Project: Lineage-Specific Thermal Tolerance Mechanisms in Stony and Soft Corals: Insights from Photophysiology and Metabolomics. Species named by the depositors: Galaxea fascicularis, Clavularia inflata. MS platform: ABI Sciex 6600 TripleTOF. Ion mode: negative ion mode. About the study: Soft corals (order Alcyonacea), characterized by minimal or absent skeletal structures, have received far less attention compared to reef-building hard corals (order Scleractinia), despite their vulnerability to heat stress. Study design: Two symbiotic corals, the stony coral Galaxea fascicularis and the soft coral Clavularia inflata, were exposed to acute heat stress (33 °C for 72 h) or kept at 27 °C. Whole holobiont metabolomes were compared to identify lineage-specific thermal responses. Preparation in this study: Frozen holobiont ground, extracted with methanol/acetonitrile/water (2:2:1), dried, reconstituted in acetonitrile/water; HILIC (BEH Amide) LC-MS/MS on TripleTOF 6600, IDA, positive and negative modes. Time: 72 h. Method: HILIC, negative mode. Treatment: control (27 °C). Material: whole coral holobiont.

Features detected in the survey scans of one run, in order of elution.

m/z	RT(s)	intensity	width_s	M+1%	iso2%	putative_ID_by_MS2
621.452	25	3.0e5	4	41	16
209.056	25	2.4e5	4	13	-	C9H9N2O4-
417.139	25	2.1e5	4	24	-
328.128	25	1.2e5	4	19	-
473.150	25	5.7e4	3	-	-
620.442	25	4.9e4	3	-	-
593.422	26	9.9e5	4	41	13
579.406	26	9.6e5	4	39	12
565.390	26	7.7e5	4	36	11
283.119	26	3.6e5	5	18	-
189.066	26	2.8e5	6	13	-	C10H9N2O2-
207.040	26	1.8e5	4	-	-	C9H7N2O4-
605.421	26	1.3e5	4	35	-
551.373	26	1.3e5	4	35	9
421.124	26	7.1e4	6	28	-
577.390	26	6.6e4	4	38	-
371.095	26	6.1e4	4	-	-
555.298	26	5.6e4	3	-	-
365.161	26	5.1e4	4	19	-
126.019	26	4.9e4	5	-	-
233.055	26	1.6e5	6	-	-
234.075	26	1.1e5	6	-	-
438.804	26	1.0e5	5	-	-
277.146	26	6.7e4	4	26	-
440.152	26	4.8e4	7	-	-
184.060	27	1.5e5	8	9	-	C8H10NO4-
353.200	27	6.9e4	3	17	-
350.133	27	5.9e4	4	-	-
316.737	27	5.8e4	4	-	-
308.123	27	5.3e4	4	-	-
166.051	28	2.8e6	6	9	1	C8H8NO3-
177.067	28	9.9e5	3	11	-
325.181	28	9.6e5	3	19	7
323.088	28	5.9e5	6	17	-
279.098	28	3.6e5	6	18	-
339.198	28	3.6e5	4	21	8	C19H31O3S-
152.035	28	1.5e5	6	-	-	C7H6NO3-
811.274	28	1.3e5	3	49	-
309.172	28	1.2e5	7	22	-
669.212	28	1.1e5	3	31	-
247.071	28	1.0e5	5	-	-	C12H11N2O4-
658.198	28	9.7e4	3	-	-
334.102	28	8.9e4	3	-	-
203.081	28	7.0e4	5	-	-
397.224	28	5.7e4	3	-	-
388.113	28	5.4e4	6	-	-
504.159	28	4.8e4	5	-	-
487.182	28	2.3e6	4	27	6
311.168	28	1.0e6	4	21	7	C17H27O3S-
154.050	28	6.1e5	6	9	-	C7H8NO3-
322.093	28	5.5e5	3	-	-
331.059	28	5.2e5	5	16	8
297.152	28	4.6e5	3	21	7	C16H25O3S-
120.009	28	4.0e5	6	7	-	C6H2NO2-
433.133	28	4.0e5	5	-	-
198.040	28	2.5e5	4	9	-	C8H8NO5-
126.904	28	2.1e5	8	-	-
623.432	28	9.9e4	3	42	-
285.017	28	9.4e4	5	13	-
644.216	28	9.1e4	4	40	-
309.071	28	5.6e4	4	-	-
441.249	28	5.1e4	3	-	-
637.445	28	5.0e4	3	-	-
281.141	29	5.4e5	3	15	-	C12H25O5S-
519.170	29	2.4e5	3	27	8
369.193	29	2.1e5	3	18	-
419.110	29	2.0e5	4	-	-
609.417	29	1.4e5	3	36	-
473.164	29	1.3e5	3	-	-
169.013	29	8.4e4	4	-	-
441.143	29	4.7e4	3	-	-
413.219	30	1.6e5	3	-	-
697.204	30	1.3e5	4	30	-
392.142	30	8.0e4	3	-	-
138.019	30	5.3e4	5	-	-
505.155	30	4.8e4	3	-	-
133.004	30	8.5e5	3	10	-	C6HN2O2-
122.996	30	6.7e5	3	10	-
227.056	30	4.2e5	3	-	-	C10H11O6-
563.196	30	3.9e5	4	32	7
362.134	30	2.6e5	5	22	-
369.119	30	1.8e5	3	23	-
688.244	30	1.4e5	3	39	-
419.047	30	1.2e5	3	-	-
165.030	30	1.1e5	3	-	-
196.024	30	8.8e4	4	-	-
129.055	30	8.6e4	3	-	-
533.184	30	5.4e4	3	-	-
105.009	30	5.1e4	3	-	-
394.125	31	3.8e6	3	20	4
253.082	31	1.6e6	3	-	-
348.083	31	1.5e6	3	18	-
303.098	31	1.4e6	4	19	3
209.021	31	1.3e6	4	9	-	C8H5N2O5-
191.046	31	1.2e6	3	-	-	C9H7N2O3-
406.160	31	1.1e6	3	23	-
355.193	31	9.5e5	3	22	-
223.036	31	9.5e5	3	10	-
237.087	31	9.4e5	4	14	-	C11H13N2O4-
281.078	31	7.2e5	3	-	-
357.156	31	6.1e5	6	21	-
206.012	31	6.0e5	6	8	-	C6H8NO5S-
293.077	31	5.5e5	3	-	-
438.149	31	4.9e5	3	22	-
156.066	31	4.7e5	10	8	-	C7H10NO3-
182.045	31	4.7e5	3	-	-
572.117	31	4.0e5	3	27	-
242.066	31	3.3e5	5	-	-	C10H12NO6-
183.042	31	2.8e5	3	-	-
257.056	31	2.7e5	4	-	-
218.056	31	2.2e5	3	-	-
110.024	31	2.0e5	3	-	-
193.061	31	1.9e5	3	-	-	C9H9N2O3-
269.077	31	1.9e5	3	-	-
710.195	31	1.8e5	3	-	-
330.144	31	1.8e5	3	-	-
660.484	31	1.8e5	3	-	-
688.515	31	1.8e5	3	-	-
774.277	31	1.7e5	5	-	-
294.076	31	1.6e5	2	-	-
334.067	31	1.6e5	3	-	-
177.030	31	1.3e5	3	-	-
230.092	31	1.2e5	3	-	-
457.245	31	9.0e4	3	-	-
275.167	31	8.9e4	4	-	-
179.045	31	8.8e4	4	-	-
267.062	31	8.7e4	3	-	-
119.024	31	7.3e4	2	-	-
266.067	31	7.2e4	5	-	-
136.003	31	6.6e4	3	-	-
447.148	31	6.3e4	3	-	-
208.047	31	6.1e4	3	-	-
899.315	31	5.8e4	2	89	-
279.062	31	5.4e4	3	-	-
712.205	31	5.1e4	5	-	-
80.965	31	5.0e4	3	-	-
458.153	31	4.8e4	4	-	-
240.050	31	4.7e4	2	-	-
729.234	32	5.0e5	2	46	-
380.108	32	3.7e5	3	-	-
290.113	32	3.3e5	5	17	-
281.113	32	2.9e5	4	-	-
604.423	32	2.5e5	2	-	-
632.453	32	2.1e5	3	44	-
742.254	32	1.4e5	3	-	-
538.200	32	1.1e5	3	-	-
741.267	32	1.1e5	3	-	-
463.101	32	6.4e4	3	-	-
341.178	32	1.3e6	3	22	-
460.101	32	1.0e6	3	21	-
613.179	32	1.0e6	2	34	12
644.489	32	1.0e6	3	-	-
738.227	32	8.0e5	2	39	-
585.147	32	7.6e5	3	-	-
112.040	32	6.1e5	13	-	-
652.189	32	5.3e5	2	-	-
334.102	32	4.9e5	3	-	-
491.095	32	4.8e5	3	22	-
527.142	32	4.2e5	2	-	-
669.209	32	4.0e5	2	54	-
504.127	32	3.7e5	3	-	-
617.204	32	3.1e5	3	34	17
616.456	32	2.7e5	2	-	-
65.999	32	2.4e5	6	-	-
151.051	32	2.3e5	4	-	-
543.137	32	2.3e5	3	-	-
756.237	32	2.1e5	3	-	-
658.200	32	1.8e5	2	-	-
642.473	32	1.7e5	3	-	-
614.441	32	1.5e5	3	-	-
657.201	32	1.2e5	4	-	-
724.215	32	1.1e5	2	-	-
599.165	32	1.1e5	3	-	-
777.237	32	9.8e4	2	-	-
364.113	32	9.4e4	2	-	-
365.098	32	8.5e4	3	-	-
699.220	32	8.0e4	4	-	-
672.217	32	8.0e4	5	-	-
822.285	32	5.8e4	3	-	-
768.244	32	5.5e4	3	-	-
827.269	32	5.2e4	4	-	-
656.184	32	5.1e4	3	-	-
683.221	32	5.1e4	4	-	-
231.076	32	5.1e4	3	-	-
800.264	32	5.0e4	4	-	-
124.991	33	3.5e6	5	3	4
327.162	33	1.0e6	3	21	-	C17H27O4S-
492.160	33	8.6e5	4	25	11
649.233	33	3.3e5	3	39	-
401.144	33	3.3e5	4	22	-
631.189	33	2.9e5	4	30	14
711.258	33	1.8e5	2	-	-
345.155	33	1.4e5	3	-	-
376.150	34	5.3e6	3	21	3
251.103	34	2.0e6	3	15	-
226.071	34	7.8e5	7	12	-	C10H12NO5-
321.072	34	7.4e5	5	19	-
96.960	34	7.0e5	5	-	-
753.307	34	5.4e5	3	-	-
126.056	34	3.8e5	4	-	-
